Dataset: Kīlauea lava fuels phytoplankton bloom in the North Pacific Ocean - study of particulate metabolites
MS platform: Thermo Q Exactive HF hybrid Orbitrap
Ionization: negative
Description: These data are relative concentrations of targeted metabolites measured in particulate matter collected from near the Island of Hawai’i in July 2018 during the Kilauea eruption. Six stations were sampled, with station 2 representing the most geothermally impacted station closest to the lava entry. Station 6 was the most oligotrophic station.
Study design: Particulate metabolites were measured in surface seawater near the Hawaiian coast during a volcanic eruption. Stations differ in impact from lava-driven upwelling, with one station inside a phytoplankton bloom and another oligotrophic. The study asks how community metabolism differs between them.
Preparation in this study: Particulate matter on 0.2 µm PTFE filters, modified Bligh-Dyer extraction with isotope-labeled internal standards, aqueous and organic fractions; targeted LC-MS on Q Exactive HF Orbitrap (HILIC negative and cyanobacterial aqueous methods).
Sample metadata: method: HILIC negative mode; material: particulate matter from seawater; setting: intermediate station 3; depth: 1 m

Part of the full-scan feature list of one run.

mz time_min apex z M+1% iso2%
234.8722 15.99 9.1e5 - - -
162.8928 15.99 6.2e5 - - -
160.8920 15.99 4.9e5 - - -
236.8705 15.99 4.7e5 - - -
156.8941 15.99 4.3e5 - - -
318.8274 16.01 1.9e6 - - -
317.8285 16.01 1.8e6 - - -
240.8709 16.01 1.4e6 - - -
319.8287 16.01 1.1e6 - - -
237.8713 16.01 1.1e6 - - -
322.8079 16.01 6.0e5 - - -
239.8715 16.01 5.8e5 - - -
242.8732 16.01 5.3e5 - - -
242.8504 16.01 4.3e5 - - -
60.9830 16.02 6.4e5 - - -
238.8702 16.04 1.0e6 - - -
159.8932 16.04 4.3e5 - - -
106.0400 16.09 5.7e5 - - -
61.1145 16.09 4.1e5 - - -
60.8697 16.12 4.4e5 - - -
136.8908 16.12 4.1e5 - - -
61.1146 16.13 4.5e5 - - -
140.9821 16.20 2.9e6 1 6 -
96.9686 16.28 5.1e5 - - -
106.0400 16.30 5.6e5 - - -
117.9277 16.30 5.2e5 - - -
60.9827 16.31 5.7e5 - - -
116.9275 16.35 4.4e6 - - -
94.9795 16.44 1.6e6 - - -
106.0400 16.46 1.1e6 - - -
107.0353 16.46 4.6e5 - - -
60.9830 16.49 6.3e5 - - -
61.1144 16.49 4.4e5 - - -
60.8696 16.49 4.3e5 - - -
61.0015 16.53 5.5e5 - - -
106.0400 16.61 8.2e5 - - -
107.0353 16.61 4.3e5 - - -
194.9271 16.62 5.7e6 - - -
98.9548 16.62 2.3e6 - - -
196.8850 16.62 2.2e6 - - -
134.8938 16.62 1.4e6 - - -
99.9247 16.62 4.5e5 - - -
194.9055 16.67 1.8e6 - - -
60.9832 16.72 6.3e5 - - -
61.1146 16.74 4.1e5 - - -
106.0400 16.85 8.0e5 - - -
106.0400 16.97 8.8e5 - - -
60.9831 17.06 6.6e5 - - -
60.9827 17.18 5.2e5 - - -
346.8724 17.19 4.3e5 - - -
106.0400 17.22 4.9e5 - - -
60.9831 17.26 6.8e5 - - -
61.1145 17.29 4.3e5 - - -
135.9442 17.30 6.5e5 - - -
60.8695 17.30 4.1e5 - - -
209.0090 17.35 4.9e5 - - -
117.9277 17.37 6.9e5 - - -
99.9247 17.37 5.1e5 - - -
136.8908 17.37 4.3e5 - - -
134.8938 17.38 1.4e6 - - -
116.9275 17.40 5.9e6 - - -
194.9055 17.40 1.7e6 - - -
60.9831 17.43 6.1e5 - - -
213.0783 17.50 5.4e6 - - -
156.0117 17.50 4.1e6 1 7 -
61.1146 17.53 4.4e5 - - -
60.8695 17.53 4.2e5 - - -
94.9795 17.59 1.4e6 - - -
106.0400 17.59 6.5e5 - - -
212.0749 17.61 5.0e7 - - -
74.9926 17.61 7.0e5 - - -
61.1145 17.61 4.4e5 - - -
106.0400 17.69 1.0e6 - - -
60.9830 17.83 6.0e5 - - -
173.1039 17.89 4.3e5 - - -
94.9795 17.91 1.4e6 - - -
60.9830 17.93 6.4e5 - - -
106.0400 18.02 5.9e5 - - -
61.1145 18.05 4.1e5 - - -
60.8696 18.05 4.0e5 - - -
106.0400 18.20 1.1e6 - - -
60.9831 18.20 5.7e5 - - -
107.0353 18.20 4.6e5 - - -
61.1144 18.20 4.1e5 - - -
60.8696 18.26 4.0e5 - - -
106.0400 18.38 9.6e5 - - -
107.0352 18.38 4.0e5 - - -
60.9830 18.49 6.3e5 - - -
106.0400 18.54 4.9e5 - - -
60.8696 18.54 4.1e5 - - -
61.0012 18.60 4.1e5 - - -
60.0080 18.63 1.2e6 - - -
61.0006 18.73 6.9e5 - - -
60.9830 18.76 6.0e5 - - -
106.0400 18.80 8.4e5 - - -
238.8919 18.94 1.4e6 - - -
106.0400 18.96 5.6e5 - - -
60.9826 19.04 4.4e5 - - -
60.9829 19.08 6.5e5 - - -
74.9926 19.10 7.9e5 - - -
166.0537 19.21 4.0e5 - - -
60.8696 19.44 4.0e5 - - -
60.9831 19.49 6.2e5 - - -
61.1145 19.49 4.7e5 - - -
106.0400 19.54 9.5e5 - - -
60.8703 19.57 4.4e5 - - -
164.9388 19.60 4.2e5 - - -
94.9795 19.68 1.3e6 - - -
107.0352 19.78 6.3e5 - - -
106.0400 19.83 1.2e6 - - -
83.0239 19.83 5.1e5 - - -
106.0400 19.92 9.5e5 - - -
61.1146 19.94 4.0e5 - - -
60.9831 19.99 6.6e5 - - -
94.9795 20.05 1.3e6 - - -
106.0400 20.08 1.7e6 - - -
107.0353 20.08 8.9e5 - - -
83.0240 20.08 8.0e5 - - -
109.0397 20.08 7.4e5 - - -
61.1145 20.14 4.4e5 - - -
90.9702 20.27 3.4e6 - - -
61.0169 20.32 4.1e5 - - -
61.0010 20.40 5.4e5 - - -
60.9831 20.42 7.3e5 - - -
60.8695 20.45 4.1e5 - - -
106.0400 20.46 8.3e5 - - -
60.8697 20.50 4.3e5 - - -
94.9795 20.55 1.2e6 - - -
83.0239 20.56 7.5e5 - - -
109.0397 20.56 6.1e5 - - -
256.8908 20.58 4.3e5 - - -
107.0352 20.66 7.4e5 - - -
148.9611 20.67 6.2e5 - - -
190.9183 20.75 4.0e5 - - -
60.9831 20.88 6.0e5 - - -
61.9952 20.98 5.8e6 - - -
94.9795 20.99 1.2e6 - - -
106.0400 21.01 1.4e6 - - -
74.9926 21.04 6.9e5 - - -
60.9830 21.06 7.2e5 - - -
60.9830 21.25 6.4e5 - - -
61.1145 21.28 5.1e5 - - -
60.8696 21.30 4.6e5 - - -
106.0400 21.31 2.0e6 - - -
109.0397 21.31 8.0e5 - - -
107.0352 21.31 7.9e5 - - -
83.0239 21.31 7.5e5 - - -
62.9961 21.33 4.4e6 - - -
61.0006 21.36 6.4e5 - - -
60.9830 21.41 6.2e5 - - -
61.1145 21.41 4.2e5 - - -
156.9424 21.50 4.4e5 - - -
83.0239 21.53 1.5e7 - - -
106.0400 21.53 1.5e7 - - -
68.0130 21.53 1.0e7 - - -
109.0397 21.53 7.9e6 - - -
107.0352 21.53 7.2e6 - - -
65.0133 21.53 6.6e6 - - -
122.0350 21.53 6.1e6 - - -
91.0290 21.53 4.7e6 - - -
92.0243 21.53 4.1e6 - - -
98.0236 21.53 4.1e6 - - -
107.0240 21.53 4.0e6 - - -
134.0351 21.53 3.7e6 - - -
136.0507 21.53 3.3e6 - - -
148.0508 21.53 3.1e6 - - -
82.0287 21.53 3.1e6 - - -
111.0189 21.53 3.0e6 - - -
61.9871 21.53 2.9e6 - - -
145.0511 21.53 2.3e6 - - -
110.0349 21.53 2.2e6 - - -
86.0236 21.53 2.2e6 - - -
119.0241 21.53 2.1e6 - - -
131.0354 21.53 1.9e6 - - -
72.9919 21.53 1.9e6 - - -
121.0397 21.53 1.9e6 - - -
105.0447 21.53 1.9e6 - - -
163.0618 21.53 1.8e6 - - -
121.0509 21.53 1.8e6 - - -
132.0558 21.53 1.6e6 - - -
150.0665 21.53 1.6e6 - - -
118.0400 21.53 1.4e6 - - -
120.0557 21.53 1.4e6 - - -
175.0620 21.53 1.4e6 - - -
130.0401 21.53 1.2e6 - - -
117.0195 21.53 1.2e6 - - -
75.0076 21.53 1.2e6 - - -
159.0668 21.53 7.6e5 - - -
87.0076 21.53 5.9e5 - - -
171.0670 21.53 5.7e5 - - -
172.0622 21.53 5.1e5 - - -
